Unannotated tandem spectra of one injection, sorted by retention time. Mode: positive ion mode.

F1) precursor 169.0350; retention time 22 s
141.0325,"100"
152.0004,"79"
96.0142,"31"
126.0239,"24"
124.0074,"14"
69.0055,"14"
70.0368,"13"
151.0160,"12"
98.0289,"8"
53.0121,"7"
55.0295,"6"
151.0353,"5"
109.0186,"2"

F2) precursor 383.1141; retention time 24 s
136.9400,"100"
300.9460,"91"
218.9428,"67"
284.9722,"50"
202.9684,"31"
120.9661,"11"
300.0083,"2"
323.0152,"2"

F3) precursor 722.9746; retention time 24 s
292.8768,"100"
294.8715,"66"
444.7363,"52"
624.8868,"48"
316.9201,"45"
624.6988,"45"
296.8702,"43"
566.7635,"43"
542.8857,"42"
540.8724,"42"
112.8965,"40"
418.8744,"39"
558.8269,"30"
276.9057,"30"
270.8326,"30"
624.9338,"29"
496.9000,"29"
640.6742,"26"

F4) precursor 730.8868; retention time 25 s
294.8763,"100"
550.7853,"90"
632.7844,"88"
296.8648,"55"
292.8745,"53"
730.8761,"48"
114.8926,"41"
474.8513,"41"
452.8082,"32"
534.8085,"29"
566.7499,"28"
632.8869,"27"
632.8286,"26"
112.8946,"24"
270.8283,"23"
136.9386,"23"
532.8024,"23"
458.8826,"21"

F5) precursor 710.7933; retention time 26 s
612.8359,"100"
514.8707,"87"
530.8159,"63"
546.9518,"63"
710.7879,"59"
316.9221,"55"
292.8794,"52"
234.9176,"51"
530.9821,"49"
284.9732,"46"
332.8939,"44"
218.9417,"42"
136.9408,"41"
414.8996,"41"
512.8766,"39"
464.9492,"37"
456.8809,"33"
334.8903,"32"

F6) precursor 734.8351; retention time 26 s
734.8371,"100"
292.8755,"61"
554.8561,"43"
456.8812,"33"
570.8324,"29"
538.8787,"27"
472.8571,"26"
636.8741,"26"
316.9236,"18"
300.9422,"14"
276.9015,"14"
136.9403,"10"
218.9429,"10"
308.8539,"10"
562.9326,"10"
234.9200,"9"
496.8946,"8"
480.9357,"8"

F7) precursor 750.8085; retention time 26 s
292.8749,"100"
750.8020,"89"
472.8561,"76"
570.8233,"61"
316.9196,"35"
652.8273,"34"
390.8584,"29"
554.8483,"27"
480.9254,"26"
456.8857,"25"
308.8474,"24"
136.9377,"22"
488.8282,"22"
496.9190,"20"
594.8674,"17"
554.8657,"17"
374.8731,"16"
218.9419,"16"

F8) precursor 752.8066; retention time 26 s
752.8112,"100"
294.8726,"61"
572.8400,"50"
292.8775,"27"
654.8444,"25"
556.8562,"20"
588.8375,"18"
490.8287,"18"
474.8547,"17"
218.9412,"15"
316.9200,"14"
318.9172,"13"
234.9161,"13"
654.8051,"12"
654.8842,"12"
332.8967,"12"
136.9399,"11"
480.9307,"10"

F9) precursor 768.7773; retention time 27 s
768.7695,"100"
572.8278,"77"
294.8720,"56"
588.7958,"48"
474.8572,"42"
316.9197,"38"
490.8301,"30"
670.7980,"24"
136.9406,"23"
310.8434,"22"
670.8265,"20"
234.9155,"18"
719.4020,"17"
292.8800,"16"
719.4197,"13"
308.8482,"13"
292.8648,"12"
440.9004,"11"

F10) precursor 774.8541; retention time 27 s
774.8546,"100"
316.9195,"82"
496.8999,"72"
594.8743,"67"
578.9019,"48"
480.9252,"34"
676.8744,"31"
398.9200,"27"
218.9429,"26"
414.8932,"24"
234.9172,"21"
300.9468,"19"
332.8902,"17"
136.9417,"15"
512.8846,"7"
610.8423,"6"
512.8635,"6"
315.9393,"4"

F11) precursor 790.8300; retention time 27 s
790.8242,"100"
316.9197,"97"
512.8762,"86"
594.8777,"80"
610.8512,"76"
496.8976,"67"
414.8993,"58"
692.8576,"51"
332.8931,"50"
234.9179,"41"
218.9423,"25"
398.9258,"23"
136.9404,"18"
741.4252,"13"
528.8495,"11"
300.9453,"10"
430.8786,"7"
749.4234,"6"

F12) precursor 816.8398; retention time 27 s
816.8326,"100"
456.8877,"70"
538.8735,"68"
292.8771,"61"
718.8647,"43"
316.9196,"43"
636.8627,"43"
620.8806,"42"
652.8419,"40"
276.8990,"38"
300.9482,"37"
554.8712,"35"
398.9241,"31"
814.2397,"29"
480.9258,"28"
734.8486,"27"
522.9052,"26"
374.8768,"25"

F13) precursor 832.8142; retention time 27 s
832.8126,"100"
734.8328,"60"
292.8777,"60"
652.8292,"53"
554.8484,"46"
456.8795,"43"
472.8501,"41"
636.8685,"39"
316.9167,"34"
300.9444,"30"
570.8293,"26"
480.9289,"23"
538.8803,"22"
578.9113,"22"
308.8443,"19"
488.8459,"18"
668.8296,"17"
332.8935,"17"

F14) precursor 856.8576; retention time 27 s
856.8610,"100"
578.9006,"67"
316.9181,"50"
758.8833,"47"
496.9019,"42"
676.8760,"34"
480.9225,"33"
398.9258,"24"
594.8774,"23"
300.9458,"22"
660.9196,"20"
332.8928,"13"
562.9261,"12"
234.9173,"12"
660.8940,"11"
218.9423,"9"
774.8512,"9"
512.8719,"6"

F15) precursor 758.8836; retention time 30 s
578.9008,"100"
480.9199,"88"
316.9215,"83"
660.8967,"61"
218.9468,"44"
398.9227,"33"
234.9175,"29"
332.9017,"28"
496.8943,"25"
480.9446,"25"
698.9080,"20"
300.9488,"20"
660.9264,"19"
136.9368,"18"
176.8853,"17"
414.8944,"10"
136.9460,"9"
594.8774,"6"

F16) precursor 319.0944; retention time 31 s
138.9392,"100"
319.0957,"96"
136.9407,"62"
220.9396,"45"
218.9454,"25"
274.9124,"22"
94.9322,"20"
236.9156,"17"
176.9265,"6"
160.9030,"5"
176.9392,"3"

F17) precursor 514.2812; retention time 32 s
514.2870,"100"
415.9073,"18"
136.9397,"8"
281.1397,"7"

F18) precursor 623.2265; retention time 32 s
623.2249,"100"
425.1390,"40"
325.0938,"21"
562.8402,"11"
524.9626,"11"
427.1441,"10"
337.1029,"10"
376.9396,"8"
360.9675,"7"
316.9574,"5"
409.1624,"5"
453.1646,"5"
376.9249,"5"
219.1705,"4"
573.8002,"4"
463.0906,"4"
458.9292,"4"
176.8683,"4"

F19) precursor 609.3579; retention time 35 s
609.3559,"100"
195.0344,"30"
116.9679,"2"
453.1693,"2"
600.9279,"1"
455.1624,"1"
437.1935,"1"

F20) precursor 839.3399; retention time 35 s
453.1676,"100"
425.1361,"26"
839.3428,"12"

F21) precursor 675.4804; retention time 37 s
437.1931,"100"
675.4796,"63"
453.1657,"56"
455.1648,"12"
425.1365,"6"
454.1660,"4"
416.2137,"4"
456.1799,"3"
673.3383,"3"
666.9677,"3"
189.1426,"2"

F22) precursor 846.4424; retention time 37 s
415.2107,"100"
432.2375,"41"
846.4417,"16"
119.0858,"11"
281.1385,"6"
135.0804,"3"

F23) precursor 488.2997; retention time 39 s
488.2937,"100"
74.0976,"32"
119.0855,"20"
295.1211,"13"

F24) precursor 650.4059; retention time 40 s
650.4089,"100"
219.1732,"48"
415.2149,"30"
432.2404,"16"
119.0857,"8"
454.1723,"6"
455.1761,"5"
281.1389,"4"
456.1755,"3"
135.0780,"3"
453.1606,"3"
295.1151,"2"
437.1974,"1"
117.0698,"1"

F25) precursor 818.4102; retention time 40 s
415.2112,"100"
432.2383,"54"
818.4067,"21"
387.1826,"18"
119.0855,"9"
404.2093,"8"
281.1342,"4"
135.0817,"3"
295.1259,"2"

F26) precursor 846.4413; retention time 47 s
415.2119,"100"
432.2386,"36"
846.4438,"12"
119.0861,"10"
281.1391,"6"
135.0807,"2"

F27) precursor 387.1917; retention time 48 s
331.1314,"100"
387.1953,"94"
370.1865,"45"
175.0152,"37"
314.1240,"35"
275.0700,"11"
313.1178,"10"
231.0800,"6"
258.0620,"4"
83.0499,"4"
227.0464,"4"
257.0571,"3"

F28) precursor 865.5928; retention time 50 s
451.2086,"100"
453.1678,"60"
451.1541,"26"
437.1912,"19"
862.8517,"11"
203.1638,"4"
159.1385,"4"
416.2240,"3"
145.1218,"2"
848.6308,"2"
433.2384,"2"
848.5917,"2"

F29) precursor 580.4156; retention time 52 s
580.4196,"100"
571.8995,"17"
437.1955,"6"
133.0872,"5"
305.2277,"5"
278.7065,"4"
386.0912,"4"
205.1493,"3"
89.0615,"3"
476.1583,"3"
520.2103,"3"
476.1811,"2"
166.0835,"2"
563.2305,"2"
540.4265,"2"
59.0517,"2"
145.1248,"2"
300.7224,"2"

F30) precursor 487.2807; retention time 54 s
487.2793,"100"
59.0622,"21"
119.0865,"2"
73.0784,"1"
416.2155,"1"

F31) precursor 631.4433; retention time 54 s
437.1927,"100"
159.1383,"3"
622.9308,"3"
614.4487,"3"
217.0175,"2"
177.1158,"2"

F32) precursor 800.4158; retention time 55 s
415.2127,"100"
369.1824,"64"
386.2083,"32"
432.2414,"29"
800.4239,"22"
119.0857,"11"
313.1209,"9"
397.2019,"6"
281.1410,"6"
783.4210,"5"
399.1920,"4"
313.1425,"4"
133.0880,"3"
135.0827,"2"
89.0606,"2"
133.0611,"2"

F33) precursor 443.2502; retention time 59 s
59.0632,"100"
119.0856,"38"
389.3396,"38"
398.2055,"37"
120.0888,"15"
263.1276,"14"
264.1322,"14"
407.3570,"11"
135.0802,"8"
195.0385,"8"
147.1183,"7"
357.0219,"6"
305.2399,"5"
248.1364,"5"
360.9649,"4"
172.1240,"4"
107.0831,"4"
133.0639,"3"

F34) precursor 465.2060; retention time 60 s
405.1677,"100"
448.2203,"57"
59.0626,"50"
349.0972,"40"
429.3272,"39"
429.3411,"31"
447.3461,"25"
69.0478,"21"
430.3030,"20"
448.1838,"15"
385.2970,"14"
344.9787,"13"
169.1036,"9"

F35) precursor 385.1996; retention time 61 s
133.0656,"100"
251.1301,"70"
368.2873,"10"
135.0798,"4"
105.0773,"3"
105.0679,"2"
103.0524,"2"

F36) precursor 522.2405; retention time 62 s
449.1494,"100"
393.0874,"40"
522.2473,"12"
337.0270,"11"
505.2168,"10"
260.9935,"5"

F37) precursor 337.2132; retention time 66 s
337.2144,"100"
277.0247,"11"
174.9172,"7"
59.0632,"5"
159.1174,"2"

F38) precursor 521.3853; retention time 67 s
521.3900,"100"
504.2320,"80"
448.1732,"18"
195.0341,"15"
512.8755,"13"
217.1776,"8"
59.0627,"5"
115.1063,"5"
503.2292,"3"
99.0825,"2"

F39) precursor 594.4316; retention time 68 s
594.4338,"100"
577.2706,"11"
281.1550,"6"
203.1632,"4"
585.9358,"4"
585.9268,"3"
577.2489,"3"
159.1421,"3"
279.1742,"3"
115.1119,"2"
577.2958,"2"
89.0600,"2"
467.1724,"2"
205.0835,"2"
191.1304,"2"
87.0770,"1"
147.0993,"1"
585.9069,"1"

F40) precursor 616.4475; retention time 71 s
616.4547,"100"
599.4399,"9"
607.9316,"3"
133.0859,"3"
177.1117,"2"
89.0621,"2"
59.0518,"2"
581.3055,"2"
459.2872,"2"
599.4077,"1"
161.1157,"1"
556.2732,"1"
339.2775,"1"
203.1635,"1"
159.1416,"1"
607.9680,"1"
173.1537,"1"
221.1414,"1"

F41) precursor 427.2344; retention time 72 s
427.2364,"100"
59.0643,"27"
321.2375,"6"

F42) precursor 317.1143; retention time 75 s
317.1159,"100"
300.2657,"37"
282.2501,"34"
256.9618,"26"
264.2403,"25"
196.9185,"6"
109.1010,"6"
156.1435,"4"
98.9767,"1"

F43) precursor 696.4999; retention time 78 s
696.4996,"100"
532.2559,"13"
104.1066,"10"
679.3190,"8"
358.2207,"7"
282.2007,"5"
687.9871,"4"
115.1119,"2"
101.0944,"2"
274.2710,"1"

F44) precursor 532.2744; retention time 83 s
473.2234,"100"
435.3671,"94"
104.1038,"26"
502.3419,"23"
483.2380,"22"
133.0860,"18"
471.2647,"11"
86.0998,"9"
184.0759,"7"

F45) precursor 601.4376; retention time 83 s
601.4415,"100"
480.1944,"10"
217.1868,"8"
592.9139,"8"
115.1193,"6"
481.1662,"5"
480.1792,"5"
592.9344,"5"
59.0524,"5"
115.1118,"3"
249.1736,"2"
103.0731,"2"
205.1434,"2"
479.1715,"2"
159.1340,"1"
173.1580,"1"
100.1130,"1"

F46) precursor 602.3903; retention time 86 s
544.3383,"100"
184.0733,"10"
602.3845,"8"
526.3290,"7"
104.1081,"4"
542.3049,"2"

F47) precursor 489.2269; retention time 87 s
489.2285,"100"
59.0636,"30"
249.1131,"8"
250.1142,"7"
133.0651,"5"
134.0661,"3"
472.2784,"3"
416.2112,"3"
426.2284,"3"
119.0855,"2"
415.2165,"2"
120.0916,"2"
309.1686,"1"
384.2019,"1"
472.2474,"1"
136.0840,"1"
135.0800,"1"
392.3388,"1"

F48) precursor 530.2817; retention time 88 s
530.2886,"100"
389.2682,"51"
281.2502,"11"
299.2576,"7"
317.2659,"6"
100.1124,"4"
103.0404,"3"
203.1817,"3"
263.2372,"2"
330.2774,"2"
528.6238,"2"
471.2653,"2"
513.3646,"2"
495.3877,"2"
513.4264,"2"
471.2430,"2"
57.0364,"1"
197.1545,"1"

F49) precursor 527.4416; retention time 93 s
527.4427,"100"
59.0624,"27"
219.1794,"5"
386.2793,"5"
184.0736,"4"
492.3068,"3"
509.2551,"3"
509.4080,"3"
502.3262,"3"
469.3168,"3"
467.2034,"3"
492.3695,"2"
478.3286,"2"
327.2132,"2"
240.1015,"2"
337.2816,"2"
104.1054,"2"
317.1765,"2"

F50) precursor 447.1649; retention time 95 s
447.1696,"100"
267.1626,"67"
285.1719,"39"
327.1868,"38"
195.0381,"12"
345.1917,"12"
391.1082,"12"
253.0915,"10"
387.2352,"9"
387.2109,"8"
259.0116,"7"
147.1204,"5"
345.2116,"4"
303.1746,"4"
59.0615,"3"
327.0022,"3"
371.0832,"3"
158.9992,"2"

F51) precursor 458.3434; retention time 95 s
458.3467,"100"
441.3220,"82"
315.1779,"42"
291.2330,"15"
133.0844,"12"
165.0912,"8"
247.2127,"6"
335.2539,"6"
405.3303,"5"
121.0676,"5"
163.1482,"4"
177.1122,"4"
199.1671,"4"
217.1795,"4"
119.0866,"4"
281.2456,"4"
59.0602,"3"
89.0610,"3"

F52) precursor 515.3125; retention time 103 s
515.3145,"100"
478.3333,"10"
485.7826,"5"
104.1069,"4"
431.1876,"4"
313.2710,"3"
359.1814,"2"
475.2169,"2"
330.2028,"2"
476.7754,"2"
316.9560,"2"
419.2472,"1"
496.3245,"1"
449.2047,"1"
478.2631,"1"
415.2602,"1"
240.1036,"1"
316.9429,"1"

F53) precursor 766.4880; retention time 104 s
518.3222,"100"
459.2539,"42"
766.4886,"25"
519.3300,"18"
104.1084,"9"
519.3059,"9"
496.3354,"9"
460.2541,"8"
686.5731,"3"
497.3453,"3"

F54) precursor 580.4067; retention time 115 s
522.3550,"100"
580.4067,"12"
184.0729,"11"
504.3452,"6"
104.1078,"3"

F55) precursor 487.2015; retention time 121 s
487.1990,"100"
353.1270,"15"
219.0560,"8"
427.0028,"2"

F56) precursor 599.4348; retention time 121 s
319.1954,"100"
599.4385,"69"
337.2064,"25"
470.2180,"4"
219.1704,"3"
59.0654,"3"
372.2294,"2"
435.1870,"2"
582.1726,"2"

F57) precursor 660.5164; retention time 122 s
660.5159,"100"
461.2866,"13"
460.2854,"11"
195.0355,"6"
600.4624,"4"
319.1965,"4"
320.1967,"4"
133.0878,"3"
600.4249,"3"
196.0360,"3"
643.4756,"3"
459.2709,"2"
177.1145,"2"
221.1444,"2"
89.0614,"2"
338.2195,"2"
134.0895,"2"
459.2894,"1"

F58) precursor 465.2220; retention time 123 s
235.1480,"100"
331.1465,"59"
465.2204,"48"
237.1620,"33"
220.1250,"28"
259.0126,"24"
213.0518,"17"
197.0732,"16"
281.1056,"14"
195.0385,"14"
433.1593,"12"
409.1122,"12"
223.1478,"11"
448.3506,"11"
313.1407,"10"
119.0861,"10"
131.0882,"6"
225.0608,"6"

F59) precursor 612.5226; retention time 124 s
577.4802,"100"
595.4917,"29"
559.4708,"25"
595.2626,"12"
612.5171,"11"
279.2307,"6"
405.3715,"6"
435.3462,"5"
539.1936,"4"
391.3605,"3"
550.3096,"3"
277.2205,"3"
372.2371,"3"
576.4881,"2"
553.2751,"2"
477.4032,"2"
541.4547,"2"
449.1908,"2"

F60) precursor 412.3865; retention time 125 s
412.3915,"100"
59.0630,"61"
395.2607,"29"
100.1135,"25"
352.0480,"14"
232.9854,"14"
377.2642,"9"
218.0238,"9"
293.0037,"8"
233.1753,"6"
395.2776,"5"
395.2992,"5"
294.1847,"5"
292.2248,"5"
217.0256,"4"
87.0432,"4"
145.0851,"4"
395.2361,"4"

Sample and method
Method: positive mode
Run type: pooled QC
Project: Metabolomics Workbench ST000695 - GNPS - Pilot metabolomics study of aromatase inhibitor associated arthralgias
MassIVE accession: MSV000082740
